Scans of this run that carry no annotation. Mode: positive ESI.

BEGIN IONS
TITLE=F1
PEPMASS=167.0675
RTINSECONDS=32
93.0691 4
103.0516 4
113.0353 3
120.0797 66
120.1007 6
121.0610 5
121.0851 8
121.1089 4
123.0847 5
126.0373 3
131.0570 7
156.0619 4
157.0237 3
167.0673 100
END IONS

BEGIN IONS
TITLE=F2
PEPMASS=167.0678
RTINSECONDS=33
84.9607 8
109.0637 3
111.0378 4
112.0285 4
119.0162 3
120.0802 100
121.0835 7
125.0610 3
125.9833 3
139.0746 5
149.0115 4
149.0613 7
157.0447 2
167.0676 98
END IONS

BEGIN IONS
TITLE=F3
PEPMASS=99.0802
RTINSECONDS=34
81.0658 71
99.0767 100
END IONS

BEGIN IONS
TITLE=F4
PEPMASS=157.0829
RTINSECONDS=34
97.0204 16
97.0653 7
99.0476 12
110.0685 10
111.0455 8
115.0364 7
115.0746 11
136.9902 8
138.0258 11
141.0921 8
143.0004 8
144.9768 7
147.0482 9
157.0851 100
END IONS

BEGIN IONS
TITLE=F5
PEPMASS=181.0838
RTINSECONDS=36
99.0435 11
109.0272 8
109.0653 8
120.0340 9
121.0605 13
123.0404 14
136.0765 8
137.0610 14
139.0708 14
143.0389 8
149.0762 11
162.0560 8
163.0777 11
181.0842 100
END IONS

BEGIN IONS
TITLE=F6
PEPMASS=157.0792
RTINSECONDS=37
97.0608 73
97.9901 34
113.0585 100
114.9637 27
116.0319 55
123.0540 43
132.0362 45
138.0628 43
139.0336 40
139.0749 67
140.0356 49
141.0557 87
141.0936 39
143.0069 30
END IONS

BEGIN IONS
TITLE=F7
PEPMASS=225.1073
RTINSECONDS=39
118.9282 7
137.0566 7
145.0177 7
151.1122 7
157.0923 8
163.1156 7
164.1181 13
178.0857 7
181.1432 7
182.0473 9
191.0277 8
191.0542 9
201.0547 7
225.1078 100
END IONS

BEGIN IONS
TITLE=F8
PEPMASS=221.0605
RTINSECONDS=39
107.0824 7
124.9946 7
127.0696 9
150.0645 8
151.0777 16
158.0863 9
163.0402 6
179.9823 7
182.2181 8
185.0780 14
186.0879 47
187.0741 7
187.9980 7
221.0595 100
END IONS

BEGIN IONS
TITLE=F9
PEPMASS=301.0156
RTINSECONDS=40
136.9307 4
143.0575 4
184.0745 7
185.0806 26
186.0916 37
187.0916 7
204.0268 6
220.9973 4
221.0589 100
222.0619 19
223.0543 13
283.0945 4
299.1396 4
301.0156 16
END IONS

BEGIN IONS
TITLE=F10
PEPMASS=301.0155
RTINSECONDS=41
108.0672 5
157.0835 12
164.0555 5
170.0784 5
176.0400 5
185.0826 23
186.0912 47
204.0318 21
219.0417 6
221.0590 100
222.0616 6
223.0569 21
235.1126 6
301.0166 16
END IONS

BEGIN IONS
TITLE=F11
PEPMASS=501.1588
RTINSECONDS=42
85.0273 11
97.0292 11
169.0283 15
243.0391 15
257.0154 11
299.1565 10
301.0165 12
307.1064 13
313.1216 12
322.0874 11
341.1357 12
348.1859 11
365.0432 11
501.1595 100
END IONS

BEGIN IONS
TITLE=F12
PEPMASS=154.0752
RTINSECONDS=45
82.0419 8
93.0692 10
96.0189 9
96.0328 18
103.0067 9
105.0373 9
109.0405 9
111.0799 10
117.9219 9
129.0231 10
131.0310 13
136.1014 10
147.0318 8
154.0758 100
END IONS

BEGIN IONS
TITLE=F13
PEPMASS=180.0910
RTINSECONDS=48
77.0172 13
88.9508 9
91.0309 9
98.0663 8
118.0450 9
125.0969 10
126.0518 8
146.0271 11
151.0418 8
155.1145 8
162.0801 35
168.0462 10
170.0401 8
171.0860 100
END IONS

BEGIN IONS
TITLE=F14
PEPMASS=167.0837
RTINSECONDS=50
85.0003 5
88.0176 7
105.0374 6
109.0436 8
120.0419 8
121.1024 5
127.0504 10
136.0322 8
139.0825 6
149.0620 8
151.0395 8
158.0780 65
162.0207 7
167.0808 100
END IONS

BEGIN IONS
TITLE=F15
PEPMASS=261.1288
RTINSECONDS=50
107.0833 2
143.0711 2
153.0718 3
162.0798 5
171.0860 15
180.0906 24
181.0535 5
181.0917 2
182.0710 2
188.0257 2
199.0718 3
228.1184 2
243.1278 3
261.1304 100
END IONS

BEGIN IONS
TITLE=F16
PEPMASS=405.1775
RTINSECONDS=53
175.1186 9
181.0570 13
184.1062 10
199.0629 45
200.1264 12
217.0747 21
223.1313 29
245.0710 100
246.0780 10
247.0562 15
263.0508 10
263.0883 26
341.1602 9
359.1750 44
END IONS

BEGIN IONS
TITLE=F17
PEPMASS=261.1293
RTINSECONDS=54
125.0966 4
143.1061 8
162.0797 4
171.0850 22
172.0865 1
180.0446 1
180.0900 63
181.0522 4
181.0912 3
199.0622 4
217.0739 3
227.1253 1
261.1302 100
END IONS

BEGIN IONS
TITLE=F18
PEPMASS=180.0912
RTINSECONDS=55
109.0135 3
118.0452 7
119.0498 3
125.0970 5
127.0048 4
137.0599 3
143.1057 10
159.0794 3
162.0799 10
163.0690 3
168.0873 4
170.0816 6
171.0840 100
180.0899 38
END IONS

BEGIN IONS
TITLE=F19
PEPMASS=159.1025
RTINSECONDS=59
81.0704 7
84.0448 5
97.0652 54
99.0807 41
100.0284 6
123.0812 7
124.0874 6
141.0900 100
142.1006 12
159.1043 27
END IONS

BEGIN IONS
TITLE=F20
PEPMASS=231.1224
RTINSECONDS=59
117.9369 8
142.0098 9
161.0028 6
167.0768 6
169.0838 8
171.1055 7
172.1087 7
179.1021 7
189.0438 11
194.0866 6
195.0950 10
213.8383 7
214.1058 6
231.1194 100
END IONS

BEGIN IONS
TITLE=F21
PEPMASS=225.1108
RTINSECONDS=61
99.0394 6
128.9279 5
145.0674 7
147.0817 5
154.9499 6
161.0579 6
168.0343 7
171.0910 8
189.0196 8
189.1267 5
191.0628 10
206.0533 6
207.0853 6
225.1087 100
END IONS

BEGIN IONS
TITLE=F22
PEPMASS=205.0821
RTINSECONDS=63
99.0801 9
109.0980 7
115.0355 11
118.9234 7
123.1218 11
129.0434 9
142.0612 11
143.0745 9
147.0418 16
147.0890 8
158.0479 8
186.1599 7
188.0702 19
205.0850 100
END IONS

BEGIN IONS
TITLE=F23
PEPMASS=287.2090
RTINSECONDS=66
97.0774 7
129.0525 6
158.0888 5
171.0339 6
182.1546 16
183.1026 8
184.1433 6
195.0476 6
220.0667 6
230.1158 6
233.0677 6
245.0844 6
270.1908 5
287.2052 100
END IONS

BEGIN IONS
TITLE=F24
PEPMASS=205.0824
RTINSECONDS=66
100.9433 7
147.0404 9
147.9899 6
151.0779 9
172.0349 11
179.0125 5
187.0928 9
190.7858 11
205.0843 100
END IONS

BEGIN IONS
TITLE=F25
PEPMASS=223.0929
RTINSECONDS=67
103.0377 3
123.0804 4
131.0269 4
157.0820 3
164.0652 3
165.0914 3
177.9604 4
185.0808 3
187.0809 3
189.1270 3
193.0489 5
203.0522 3
221.0818 3
223.0947 100
END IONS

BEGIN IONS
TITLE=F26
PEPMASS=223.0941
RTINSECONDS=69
111.0811 3
114.0600 4
131.0045 5
133.0615 3
137.0615 5
157.0811 4
165.0189 3
166.0516 4
174.0953 8
175.0610 3
177.0875 3
207.1363 3
221.0734 3
223.0950 100
END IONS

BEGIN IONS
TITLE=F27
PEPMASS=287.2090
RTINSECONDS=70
105.0722 9
124.9905 9
128.1089 11
154.0631 10
182.1519 14
183.1589 12
213.0810 10
215.0556 16
217.0537 12
223.0524 9
254.2070 10
270.1798 12
270.9432 10
287.2078 100
END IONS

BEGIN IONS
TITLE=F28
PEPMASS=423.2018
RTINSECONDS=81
123.0416 9
139.0376 46
147.0447 16
185.1781 6
207.0640 6
221.0934 6
223.0942 100
223.1461 8
224.1006 12
225.1097 56
226.1190 9
251.0915 7
291.0884 77
292.0934 9
END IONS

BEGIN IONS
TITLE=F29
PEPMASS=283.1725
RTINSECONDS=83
89.0583 48
111.0806 37
121.0676 25
133.0873 100
140.0434 27
151.0297 30
164.0383 32
165.0889 36
201.0913 25
208.1518 25
212.0997 31
239.0375 26
242.0360 27
265.1367 27
END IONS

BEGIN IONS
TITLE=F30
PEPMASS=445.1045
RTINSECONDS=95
103.0382 57
115.0411 47
160.9791 68
176.9805 51
207.0884 62
233.0376 47
237.1143 68
242.0998 57
247.0590 53
249.0722 100
265.1457 64
329.1409 60
371.1375 47
412.1560 49
END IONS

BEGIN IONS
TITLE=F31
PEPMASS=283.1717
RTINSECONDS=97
89.0588 100
95.0880 20
130.9988 29
133.0858 55
156.0792 29
177.1132 47
178.0396 26
197.0627 20
217.0693 26
225.2278 27
234.0799 24
235.1522 28
240.1627 29
265.1411 29
END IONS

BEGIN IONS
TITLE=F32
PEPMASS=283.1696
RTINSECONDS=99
89.0597 76
107.0749 22
133.0850 100
134.0862 19
138.0456 16
139.0492 15
152.0501 18
163.1160 16
177.1104 24
182.0751 15
196.1668 17
225.1067 15
253.0674 18
281.1575 16
END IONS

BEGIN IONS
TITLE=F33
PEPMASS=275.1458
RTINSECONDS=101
152.0470 9
161.0674 8
176.0306 11
180.0723 13
183.0462 5
185.0972 5
188.0585 5
195.1058 5
199.0648 5
215.0276 5
218.0618 4
257.0715 7
258.0139 6
275.1464 100
END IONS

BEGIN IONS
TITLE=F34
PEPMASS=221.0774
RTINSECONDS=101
98.9780 7
108.0777 6
131.9942 7
157.0185 6
178.9673 7
185.0614 6
189.0466 8
191.0869 9
192.0744 7
194.0728 8
202.0678 7
208.0630 8
211.0700 7
221.0784 100
END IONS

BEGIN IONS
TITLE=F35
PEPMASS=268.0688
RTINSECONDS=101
147.0570 55
151.0383 59
205.1044 62
209.0679 67
209.1205 74
212.0673 55
231.0251 57
231.1340 59
241.9711 55
246.9834 83
251.0940 100
256.0030 71
266.1565 57
266.1747 64
END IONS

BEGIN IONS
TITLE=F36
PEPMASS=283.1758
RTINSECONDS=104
89.0610 72
90.0608 7
103.0271 7
133.0859 56
151.0489 6
177.1116 40
195.1248 7
199.0550 7
223.0978 15
229.0746 8
233.0741 9
264.0062 8
265.1412 8
283.1716 100
END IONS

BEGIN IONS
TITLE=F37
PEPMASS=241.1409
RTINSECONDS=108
97.0655 9
105.0715 8
115.0610 8
123.1173 7
182.0836 17
185.1118 7
191.0278 11
195.0689 9
200.2057 9
201.0429 10
202.0485 8
205.1156 11
223.1473 14
241.1421 100
END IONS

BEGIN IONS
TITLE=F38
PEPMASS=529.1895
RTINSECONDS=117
85.0293 11
87.0422 11
155.0860 17
210.0803 10
235.1004 11
259.0658 12
284.1550 11
299.1434 22
317.0988 21
324.1563 12
327.0978 14
420.6672 12
527.1684 10
529.1896 100
END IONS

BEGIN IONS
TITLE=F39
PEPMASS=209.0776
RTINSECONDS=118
99.0450 4
120.0224 4
121.0612 4
131.0820 4
133.0973 4
149.0970 4
160.0464 5
166.0613 9
169.1171 6
179.0360 11
180.0954 5
181.0866 4
194.0585 11
209.0795 100
END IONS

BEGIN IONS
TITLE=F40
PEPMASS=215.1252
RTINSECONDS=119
79.0534 10
87.0450 9
93.0702 8
134.0441 12
139.0771 10
155.1056 10
167.0720 8
168.0851 10
184.0734 13
195.0751 8
196.1033 14
199.1007 10
205.1337 9
215.1267 100
END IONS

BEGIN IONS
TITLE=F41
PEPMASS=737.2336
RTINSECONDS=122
185.0790 29
186.0831 6
268.0624 6
325.0817 5
351.1013 9
498.1433 100
498.6512 59
499.1503 29
500.1504 7
501.1600 19
502.1645 8
517.1303 14
518.1253 8
535.1345 9
END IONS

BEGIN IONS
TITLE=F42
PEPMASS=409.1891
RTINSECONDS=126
139.0423 1
148.1110 2
205.1224 1
209.0772 2
241.1342 2
242.1429 2
247.1265 1
249.0850 1
269.1024 2
304.1002 1
329.1631 2
391.1938 17
392.1929 2
409.1863 100
END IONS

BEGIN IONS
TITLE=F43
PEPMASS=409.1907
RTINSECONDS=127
107.0854 2
139.0793 2
149.0618 2
172.1158 2
203.0490 2
241.1417 2
264.0668 3
278.1588 3
361.1454 3
391.1940 28
392.1974 5
393.1976 4
407.1873 7
409.1930 100
END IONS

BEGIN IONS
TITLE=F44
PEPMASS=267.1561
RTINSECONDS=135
84.9577 4
99.0392 4
101.0585 6
116.0562 4
129.0692 4
141.0937 3
167.1038 4
179.1077 3
189.1303 6
201.0527 4
208.0890 3
209.1102 7
249.1106 11
267.1568 100
END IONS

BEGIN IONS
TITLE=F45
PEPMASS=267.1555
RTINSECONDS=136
133.0882 8
145.0541 8
145.1008 7
153.1040 4
187.0711 5
188.0703 4
190.0510 5
193.0838 9
199.0569 5
212.1070 5
227.0622 5
231.1426 4
249.1122 9
267.1569 100
END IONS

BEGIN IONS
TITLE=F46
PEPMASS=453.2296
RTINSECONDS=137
137.0622 4
140.0456 4
140.0848 3
181.0525 3
213.0125 3
251.0976 3
267.1595 3
310.1761 3
331.1171 4
435.2207 29
436.2245 7
451.1646 3
451.1971 4
453.2298 100
END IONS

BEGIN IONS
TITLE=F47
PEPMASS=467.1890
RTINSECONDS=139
133.0448 3
135.1161 5
145.0479 2
153.1258 23
221.0454 2
225.1083 2
265.1385 2
267.1589 5
281.1377 2
283.1522 2
321.1050 2
363.1129 2
449.1888 1
467.1904 100
END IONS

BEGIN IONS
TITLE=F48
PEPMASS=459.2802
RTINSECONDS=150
87.0445 5
89.0599 58
90.0629 4
131.0695 7
133.0863 100
134.0889 8
175.0961 6
177.1107 67
221.1385 11
265.1622 5
309.1972 5
371.2308 8
415.2531 9
459.2823 79
END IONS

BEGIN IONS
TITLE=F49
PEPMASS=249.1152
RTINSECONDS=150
129.0702 14
158.0722 7
159.0827 11
171.0409 9
174.0664 7
178.0609 8
187.0718 12
189.0904 8
203.0683 7
205.0868 9
207.0522 11
227.1047 24
228.1091 8
249.1136 100
END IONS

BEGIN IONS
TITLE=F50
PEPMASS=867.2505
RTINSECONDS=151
132.0120 3
156.0112 38
157.0106 2
158.0065 3
249.1117 18
250.1098 4
267.1236 10
268.1233 2
285.0200 100
286.0216 8
287.0171 35
288.0169 4
605.2150 5
606.2271 3
END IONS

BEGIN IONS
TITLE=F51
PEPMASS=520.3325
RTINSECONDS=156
89.0588 14
133.0859 33
177.1103 13
189.0890 7
219.1021 62
220.1038 6
221.1390 13
237.1107 5
281.1375 4
309.1872 4
503.3071 100
504.3092 18
505.3151 5
520.3350 67
END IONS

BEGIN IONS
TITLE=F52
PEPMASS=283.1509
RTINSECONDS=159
123.0406 83
167.0677 5
189.0880 6
212.0675 5
225.1138 14
226.1109 6
246.1586 5
247.1291 5
251.1268 19
263.1450 5
265.1437 7
267.1697 15
281.1387 6
283.1503 100
END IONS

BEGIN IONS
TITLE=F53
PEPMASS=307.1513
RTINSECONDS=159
97.0351 3
166.0827 3
176.0684 4
177.1303 3
249.1074 9
251.2020 7
259.0555 3
282.1247 3
285.1192 4
287.1789 3
289.1527 5
291.1517 5
305.1392 10
307.1542 100
END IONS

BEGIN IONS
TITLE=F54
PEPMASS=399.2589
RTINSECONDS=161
89.0589 100
91.0547 26
103.0731 21
133.0859 77
177.1133 17
191.1248 28
221.1391 27
235.1489 15
267.1529 16
297.1968 21
312.1012 19
312.1604 18
341.2186 16
399.2610 69
END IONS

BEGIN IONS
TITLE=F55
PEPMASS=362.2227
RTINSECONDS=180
80.0550 13
87.0445 6
89.0600 89
102.0676 30
111.0731 9
124.0799 39
133.0856 100
134.0899 10
146.0930 20
155.0994 41
175.0968 5
177.1118 49
199.1248 16
221.1349 10
END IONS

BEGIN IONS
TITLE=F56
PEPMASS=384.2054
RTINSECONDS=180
89.0574 2
124.0793 2
133.0811 3
144.0740 2
166.0887 6
177.1090 4
181.0486 2
199.0942 2
245.1488 2
359.6831 4
381.2071 2
381.6962 6
382.1971 10
384.2050 100
END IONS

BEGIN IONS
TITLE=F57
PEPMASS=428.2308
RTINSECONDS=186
89.0601 3
133.0874 5
144.0750 2
166.0919 3
188.1014 2
210.1157 3
221.1375 2
232.0664 2
232.1295 2
417.2361 2
425.2201 4
425.7221 8
426.2239 5
428.2308 100
END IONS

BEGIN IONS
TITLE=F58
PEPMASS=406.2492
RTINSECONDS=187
80.0558 9
87.0454 9
89.0595 90
102.0685 19
124.0816 25
133.0862 100
146.0933 22
155.0986 32
168.1073 8
177.1128 60
178.1142 8
199.1250 16
221.1379 16
309.1892 6
END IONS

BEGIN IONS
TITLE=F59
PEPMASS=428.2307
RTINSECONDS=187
99.0448 2
131.0862 2
133.0824 6
144.0720 2
232.1247 3
259.1713 2
417.2411 4
417.7446 4
425.2122 4
425.7247 9
426.2277 4
426.2542 3
426.7224 3
428.2305 100
END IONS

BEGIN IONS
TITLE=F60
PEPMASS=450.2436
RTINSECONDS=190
89.0597 3
133.0863 9
144.0750 4
166.0888 5
177.1121 4
188.1015 7
210.1156 4
251.1650 3
276.1505 3
439.2527 4
447.2332 10
447.7376 12
448.2446 3
450.2449 100
END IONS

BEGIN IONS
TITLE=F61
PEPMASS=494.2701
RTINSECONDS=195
89.0605 6
133.0847 5
144.0779 2
166.0887 5
177.1115 3
188.1045 4
210.1164 5
232.1294 3
483.2837 4
483.7719 2
491.2617 13
491.7673 7
492.2679 4
494.2707 100
END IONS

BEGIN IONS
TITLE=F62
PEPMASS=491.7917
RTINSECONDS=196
89.0583 57
133.0852 100
144.0775 65
166.0925 80
177.1099 51
188.1021 53
210.1148 51
221.1403 50
232.1285 67
249.1524 46
261.1215 47
265.1408 52
483.2808 58
483.7824 59
END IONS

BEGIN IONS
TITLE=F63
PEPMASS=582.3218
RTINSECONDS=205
133.0834 3
177.1071 2
184.0712 6
209.0806 3
210.1179 2
254.1423 3
298.1685 2
571.3372 6
571.8304 3
572.3324 3
579.3111 6
579.8408 7
580.3436 6
582.3222 100
END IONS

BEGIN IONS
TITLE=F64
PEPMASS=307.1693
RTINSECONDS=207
105.0723 5
107.0480 48
108.0513 7
131.0491 100
133.0636 21
147.0793 13
158.0681 6
159.0791 19
173.0959 40
187.1094 19
189.1314 6
213.1244 7
305.1522 5
307.1708 75
END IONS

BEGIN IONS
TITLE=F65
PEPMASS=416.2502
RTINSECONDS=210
89.0583 65
133.0845 35
144.0754 30
145.0644 17
166.0930 34
167.0698 78
173.0595 40
173.0988 23
177.1124 48
205.0855 100
217.0849 47
235.0963 53
383.1480 22
401.1587 22
END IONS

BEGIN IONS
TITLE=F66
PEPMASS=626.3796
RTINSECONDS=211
87.0439 9
89.0604 11
133.0847 14
155.0979 7
177.1110 21
199.1233 11
221.1382 17
243.1520 10
265.1630 7
478.9905 7
541.0065 13
622.0333 9
623.0316 100
624.0336 25
END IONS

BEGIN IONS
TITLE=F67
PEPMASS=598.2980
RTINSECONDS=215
86.0988 4
133.0849 6
167.0698 5
177.1065 6
184.0735 100
185.0790 4
209.0900 5
323.1856 4
417.1472 4
428.1676 6
595.3677 57
596.3279 19
596.3688 18
598.2968 89
END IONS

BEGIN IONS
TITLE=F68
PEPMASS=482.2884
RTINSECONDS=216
89.0601 100
133.0856 81
144.0780 58
151.0838 50
158.0969 25
166.0896 37
177.1107 36
188.0999 25
191.1283 21
265.1443 24
441.1596 16
479.2240 17
479.2681 47
480.2643 26
END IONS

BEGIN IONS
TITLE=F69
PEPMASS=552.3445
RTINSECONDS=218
80.0556 29
89.0600 52
102.0682 15
133.0842 100
155.1008 48
177.1124 86
191.1266 16
199.1237 40
203.0644 16
221.1359 42
265.1417 18
335.1872 17
351.1874 16
549.2982 66
END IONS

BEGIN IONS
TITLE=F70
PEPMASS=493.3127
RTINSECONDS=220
80.0533 9
87.0445 15
89.0600 71
102.0667 13
124.0835 9
133.0864 100
146.0926 18
155.1005 25
177.1132 32
184.1189 7
199.1226 24
221.1359 17
459.2648 7
491.2585 26
END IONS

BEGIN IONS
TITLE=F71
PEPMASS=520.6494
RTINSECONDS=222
80.0549 42
87.0434 32
89.0588 100
102.0681 17
124.0801 43
133.0847 92
155.0949 43
177.1143 65
199.1263 27
221.1373 28
233.1108 12
293.1378 13
293.1682 25
518.3258 13
END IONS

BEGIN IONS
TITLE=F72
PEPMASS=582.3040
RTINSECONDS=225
87.0426 9
89.0595 20
102.0653 6
125.0004 8
133.0846 15
155.1038 10
175.1121 8
177.1107 11
184.0725 100
185.0762 10
251.1588 10
265.1416 9
335.2192 8
579.3445 37
END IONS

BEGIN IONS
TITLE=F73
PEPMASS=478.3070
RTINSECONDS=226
89.0606 50
103.0760 12
133.0842 25
155.0973 13
177.1090 26
249.1449 10
251.1619 100
252.1618 26
263.1341 9
279.1297 10
291.1639 9
475.2609 27
475.7621 10
475.8079 11
END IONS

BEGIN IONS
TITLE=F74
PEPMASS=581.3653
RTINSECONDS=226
89.0583 36
124.0820 15
125.0005 11
133.0855 22
155.0965 15
168.1047 16
177.1118 42
184.0725 100
188.1038 17
250.8051 11
265.1666 12
578.2922 13
578.3292 17
579.3455 46
END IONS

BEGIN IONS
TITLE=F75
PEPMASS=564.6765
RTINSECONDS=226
89.0602 100
102.0673 41
109.0733 23
111.0768 24
124.0807 36
133.0844 65
155.1011 40
177.1109 47
221.1425 53
222.1473 26
335.1747 38
340.1237 19
367.1732 22
562.3079 19
END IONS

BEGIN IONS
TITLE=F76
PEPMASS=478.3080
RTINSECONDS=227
87.0419 11
89.0610 33
133.0867 26
177.1111 24
211.0965 12
221.0764 13
251.1223 15
251.1600 100
252.1775 12
272.1699 15
275.1276 11
327.2056 11
475.2689 23
476.2628 18
END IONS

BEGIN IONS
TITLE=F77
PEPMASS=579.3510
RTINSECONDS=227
89.0613 32
102.0674 19
133.0854 100
155.0998 41
177.1088 65
184.0732 31
199.1232 24
210.1151 21
221.1376 27
228.1423 16
265.1666 21
577.2900 15
577.3327 41
579.3448 57
END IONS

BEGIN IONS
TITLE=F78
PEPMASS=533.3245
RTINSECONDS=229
89.0598 68
103.0708 41
133.0854 100
147.0975 54
177.1118 56
191.0966 41
206.1383 50
209.1244 52
213.1481 40
261.1623 55
291.1589 41
477.2802 56
531.2532 73
531.2909 95
END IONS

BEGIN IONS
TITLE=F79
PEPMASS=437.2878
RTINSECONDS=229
133.0838 2
137.0610 1
139.0796 2
191.1481 1
199.1327 1
209.0781 1
417.2510 2
418.2542 2
419.2787 4
420.3054 2
435.1952 2
435.2386 14
435.2704 19
437.2869 100
END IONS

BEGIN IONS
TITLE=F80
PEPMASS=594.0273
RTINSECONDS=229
89.0607 100
124.0775 30
133.0879 58
144.0757 21
146.0919 20
155.0949 52
177.1151 44
184.0742 37
188.1035 22
191.0725 21
199.1275 22
221.1367 49
417.1535 30
591.3090 32
END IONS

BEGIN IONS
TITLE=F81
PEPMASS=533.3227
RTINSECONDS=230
89.0586 43
133.0861 48
144.0749 44
177.1083 32
195.1034 54
291.1597 31
305.1722 52
306.1750 43
335.1800 35
419.2361 32
477.2839 35
530.2854 36
531.2548 44
531.2964 100
END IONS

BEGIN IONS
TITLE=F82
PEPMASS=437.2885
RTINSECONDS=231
93.0704 5
131.0714 3
139.0740 3
144.0751 4
221.1142 3
321.1685 5
361.1714 3
377.2294 5
401.2693 3
417.2622 7
419.2232 3
419.2783 7
435.2699 71
437.2857 100
END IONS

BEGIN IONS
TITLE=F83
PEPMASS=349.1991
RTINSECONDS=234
101.0584 3
133.0604 2
135.0782 2
137.0430 2
147.0782 2
247.1031 2
251.1303 2
263.1226 2
307.1377 2
331.1928 3
332.1214 2
347.1827 7
347.2169 7
349.1999 100
END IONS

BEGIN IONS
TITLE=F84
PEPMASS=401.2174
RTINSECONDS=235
83.0869 22
107.0876 16
109.1015 15
111.0809 13
147.1200 11
157.0386 13
157.0843 26
167.1058 12
171.0989 13
193.1205 14
293.2108 14
399.1979 18
399.2220 16
401.2195 100
END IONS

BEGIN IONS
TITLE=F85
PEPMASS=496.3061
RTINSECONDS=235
89.0599 20
133.0838 35
137.0898 18
165.1263 17
173.0973 17
199.1291 29
267.1295 23
267.1585 20
285.1014 17
335.1890 18
493.2734 100
493.3095 38
494.2988 24
494.3155 27
END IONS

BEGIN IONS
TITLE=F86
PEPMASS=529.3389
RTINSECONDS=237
80.0561 20
89.0590 100
102.0666 42
124.0788 35
133.0864 75
144.0781 18
146.0928 30
161.1157 19
177.1118 65
184.1193 24
526.3058 33
526.8090 44
527.2445 20
527.2841 39
END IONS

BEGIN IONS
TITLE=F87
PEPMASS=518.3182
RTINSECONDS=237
87.0428 39
89.0598 80
123.0848 36
124.0799 32
133.0866 100
168.1004 31
177.1125 30
195.1039 34
235.1255 39
249.1143 27
259.1595 32
463.3024 36
515.2787 33
516.2682 39
END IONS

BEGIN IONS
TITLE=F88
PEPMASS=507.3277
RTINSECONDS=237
89.0587 37
95.0511 29
133.0815 39
143.1029 36
177.1086 31
179.0973 25
191.1067 26
235.1266 24
283.0916 36
333.1519 29
403.2653 25
505.2338 52
505.2802 100
505.3064 88
END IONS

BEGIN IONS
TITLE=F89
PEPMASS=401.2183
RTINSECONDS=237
81.0712 9
83.0865 18
111.0805 10
125.0971 17
143.1082 8
165.0914 11
171.0955 8
203.1367 7
211.0938 9
227.1252 9
228.1318 11
229.0667 6
383.2355 7
401.2208 100
END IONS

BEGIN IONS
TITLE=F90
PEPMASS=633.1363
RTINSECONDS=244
89.0610 56
102.0666 28
131.0677 31
133.0879 100
134.0905 21
146.0970 20
155.0998 41
166.0925 30
177.1121 83
184.0712 29
199.1263 35
252.1475 20
335.1462 24
631.3333 37
END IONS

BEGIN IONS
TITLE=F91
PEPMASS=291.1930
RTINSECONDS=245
95.0914 9
99.0519 6
119.0851 10
125.0958 7
135.1182 6
155.1016 9
176.0771 7
207.1100 7
213.1198 9
215.1470 15
273.1846 10
275.1926 10
281.1558 13
291.1937 100
END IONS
